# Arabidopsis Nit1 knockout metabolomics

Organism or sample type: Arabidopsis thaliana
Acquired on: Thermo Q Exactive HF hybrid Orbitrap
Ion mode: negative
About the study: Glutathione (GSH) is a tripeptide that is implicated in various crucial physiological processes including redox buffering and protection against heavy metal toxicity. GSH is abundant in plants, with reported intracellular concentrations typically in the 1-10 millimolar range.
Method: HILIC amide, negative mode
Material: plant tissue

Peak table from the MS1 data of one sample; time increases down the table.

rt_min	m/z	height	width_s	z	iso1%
8.55	218.067	3.2e5	2	-	-
8.55	389.058	3.1e5	2	-	-
8.55	180.059	2.9e5	2	-	-
8.55	172.022	2.8e5	4	-	-
8.55	419.048	2.8e5	4	-	-
8.55	367.052	2.8e5	2	-	-
8.55	132.592	2.7e5	3	-	-
8.55	133.436	2.5e5	3	-	-
8.55	209.045	2.4e5	4	-	-
8.55	353.036	2.3e5	3	-	-
8.55	249.062	2.2e5	7	-	-
8.55	132.986	1.2e6	6	-	-
8.55	231.060	8.3e5	3	-	-
8.55	302.072	4.6e5	3	-	-
8.55	434.079	2.5e5	4	-	-
8.55	197.989	2.2e5	2	-	-
8.56	146.965	1.0e6	2	-	-
8.56	133.008	1.0e6	7	-	-
8.56	272.087	4.1e5	4	-	-
8.56	254.015	4.0e5	5	-	-
8.56	230.039	3.3e5	3	-	-
8.56	133.003	2.8e5	3	-	-
8.56	246.042	2.7e5	3	-	-
8.56	192.059	2.2e5	4	-	-
8.57	260.025	9.3e5	4	-	-
8.57	189.012	4.2e5	2	-	-
8.58	217.992	6.2e5	2	-	-
8.58	146.045	5.0e5	2	-	-
8.58	258.071	3.4e5	2	-	-
8.58	217.083	2.6e5	3	-	-
8.58	332.084	2.4e6	3	1	13
8.58	299.098	2.8e5	2	-	-
8.59	114.018	3.6e6	1	1	11
8.59	95.024	1.0e6	1	1	6
8.60	91.002	2.0e6	10	-	-
8.60	401.142	9.8e5	2	1	12
8.60	329.083	4.8e5	3	-	-
8.61	95.024	2.3e6	2	1	3
8.61	216.023	2.3e6	3	1	3
8.61	473.163	2.1e6	2	1	21
8.61	263.100	1.3e6	2	-	-
8.61	301.056	8.0e5	2	-	-
8.61	174.040	6.8e5	4	-	-
8.61	254.982	6.2e5	3	-	-
8.61	100.932	6.1e5	13	-	-
8.61	269.088	5.6e5	3	-	-
8.61	303.095	5.6e5	2	-	-
8.61	231.998	3.8e5	3	-	-
8.61	199.033	3.6e5	4	-	-
8.61	439.118	3.6e5	2	-	-
8.61	194.041	3.6e5	3	-	-
8.61	168.970	2.8e5	3	-	-
8.61	406.121	2.6e5	2	-	-
8.61	96.008	2.2e5	2	-	-
8.61	404.105	2.6e6	3	1	12
8.61	133.019	1.1e6	6	-	-
8.61	133.021	6.1e5	5	-	-
8.61	186.051	5.3e5	2	-	-
8.61	111.019	5.2e5	2	-	-
8.61	271.974	4.9e5	3	-	-
8.61	70.028	4.5e5	2	-	-
8.61	455.096	2.2e5	3	-	-
8.62	387.115	2.1e5	3	-	-
8.63	300.082	8.5e5	2	-	-
8.63	532.153	2.6e5	2	-	-
8.64	231.023	1.2e6	2	-	-
8.64	116.034	1.1e6	3	-	-
8.64	190.035	1.1e6	2	-	-
8.64	308.992	5.1e5	3	-	-
8.64	367.034	2.2e5	2	-	-
8.64	146.530	4.3e5	5	-	-
8.64	320.092	2.9e5	2	-	-
8.64	231.062	2.2e5	2	-	-
8.65	168.990	7.9e5	3	-	-
8.65	96.968	7.3e5	6	-	-
8.65	598.095	6.8e5	2	1	31
8.65	98.024	6.7e5	3	-	-
8.65	206.049	6.1e5	3	-	-
8.65	145.561	3.7e5	5	-	-
8.65	290.982	2.8e5	2	-	-
8.65	229.937	2.6e5	4	-	-
8.65	419.047	2.3e5	3	-	-
8.66	191.056	2.8e6	6	1	11
8.66	383.115	1.5e6	3	-	-
8.66	331.055	1.1e6	4	-	-
8.66	87.007	1.0e6	8	-	-
8.66	183.970	5.1e5	3	-	-
8.66	304.013	5.0e5	2	-	-
8.66	250.075	4.9e5	2	-	-
8.66	145.013	3.9e5	3	-	-
8.66	117.018	3.2e5	16	-	-
8.66	367.052	3.0e5	6	-	-
8.66	305.045	2.8e5	6	-	-
8.66	318.100	2.5e5	3	-	-
8.66	147.042	2.7e6	4	1	8
8.66	337.063	1.3e6	3	-	-
8.66	148.224	8.3e5	5	-	-
8.66	105.074	5.9e5	3	-	-
8.66	353.037	5.8e5	3	-	-
8.66	514.168	5.7e5	3	-	-
8.66	151.076	5.6e5	4	-	-
8.66	283.050	5.3e5	5	-	-
8.66	245.971	5.0e5	4	-	-
8.66	286.974	4.6e5	3	-	-
8.66	313.116	4.1e5	2	-	-
8.66	148.032	4.0e5	4	-	-
8.66	293.099	3.8e5	2	-	-
8.67	180.981	3.8e6	4	-	-
8.67	132.986	8.6e5	3	-	-
8.67	148.057	7.1e5	4	-	-
8.67	131.034	5.5e5	2	-	-
8.67	143.914	5.3e5	4	-	-
8.67	145.562	3.9e5	3	-	-
8.67	144.574	3.4e5	3	-	-
8.69	143.912	8.0e5	4	-	-
8.69	99.008	5.9e5	6	-	-
8.69	105.018	5.2e5	6	-	-
8.69	232.932	4.5e5	5	-	-
8.70	146.011	3.7e6	5	-	-
8.71	129.018	2.5e6	7	1	3
8.71	321.142	1.7e6	2	1	11
8.71	158.045	1.5e6	4	-	-
8.71	221.066	8.3e5	7	-	-
8.71	96.044	7.8e5	4	-	-
8.71	111.008	7.8e5	6	-	-
8.71	209.045	7.5e5	3	-	-
8.71	371.166	7.5e5	2	-	-
8.71	339.072	3.8e5	6	-	-
8.71	142.014	2.9e5	4	-	-
8.71	261.073	2.8e5	5	-	-
8.71	241.046	2.4e5	1	-	-
8.71	100.039	2.3e5	6	-	-
8.71	234.025	1.8e6	8	1	10
8.71	207.051	1.5e6	13	-	-
8.71	343.124	1.5e6	2	-	-
8.71	87.007	1.2e6	3	-	-
8.71	325.057	1.1e6	6	1	22
8.71	242.052	1.1e6	4	-	-
8.71	516.205	9.8e5	3	-	-
8.71	202.035	9.7e5	4	-	-
8.71	221.030	7.7e5	5	-	-
8.71	101.023	7.3e5	20	-	-
8.71	215.032	5.5e5	4	-	-
8.71	193.035	5.3e5	4	-	-
8.71	278.052	4.9e5	3	-	-
8.71	219.098	4.7e5	2	-	-
8.71	161.045	4.6e5	4	-	-
8.71	132.029	4.2e5	3	-	-
8.71	218.067	4.2e5	3	-	-
8.71	265.057	3.8e5	4	-	-
8.71	85.028	3.7e5	7	-	-
8.71	233.030	3.7e5	3	-	-
8.71	219.051	3.2e5	3	-	-
8.71	365.106	2.5e5	2	-	-
8.71	103.002	2.3e5	6	-	-
8.72	133.019	5.9e5	7	-	-
8.73	488.163	1.7e6	3	1	23
8.73	248.078	5.4e5	3	-	-
8.73	286.105	3.1e5	3	-	-
8.73	278.982	2.5e5	3	-	-
8.73	217.083	2.4e5	2	-	-
8.74	389.145	7.1e5	2	-	-
8.74	251.041	6.7e5	6	1	15
8.74	514.168	3.1e5	3	-	-
8.74	556.165	1.3e6	2	1	23
8.74	231.023	9.1e5	7	-	-
8.74	477.113	6.8e5	3	-	-
8.74	383.084	4.1e5	3	-	-
8.74	429.105	3.0e5	2	-	-
8.74	451.087	2.9e5	2	-	-
8.75	146.965	3.8e5	1	-	-
8.76	91.002	2.0e6	6	-	-
8.76	299.026	5.9e5	3	-	-
8.77	182.996	4.4e5	5	-	-
8.78	219.098	3.1e5	3	-	-
8.79	188.056	5.0e5	7	1	9
8.79	604.174	4.2e5	6	-	-
8.79	416.142	2.2e5	2	-	-
8.80	267.072	1.8e6	3	1	9
8.80	89.023	6.5e5	4	-	-
8.80	347.035	4.4e5	5	-	-
8.80	382.111	2.5e5	3	-	-
8.81	332.084	2.1e6	3	1	11
8.81	101.023	5.7e5	6	-	-
8.82	146.965	3.3e6	9	-	-
8.82	149.045	3.0e6	3	1	5
8.82	163.060	1.4e6	3	1	7
8.82	131.045	1.3e6	3	-	-
8.82	370.111	7.2e5	4	1	11
8.82	341.109	6.8e5	3	1	12
8.82	377.086	4.9e5	5	1	10
8.82	269.088	4.7e5	2	-	-
8.82	118.050	4.0e5	12	1	5
8.82	326.132	3.9e5	4	1	6
8.82	228.036	3.6e5	3	-	-
8.82	210.070	3.3e5	3	1	18
8.82	448.224	3.3e5	4	-	-
8.82	196.009	2.9e5	4	-	-
8.82	358.158	2.8e5	3	-	-
8.82	353.121	2.5e5	2	-	-
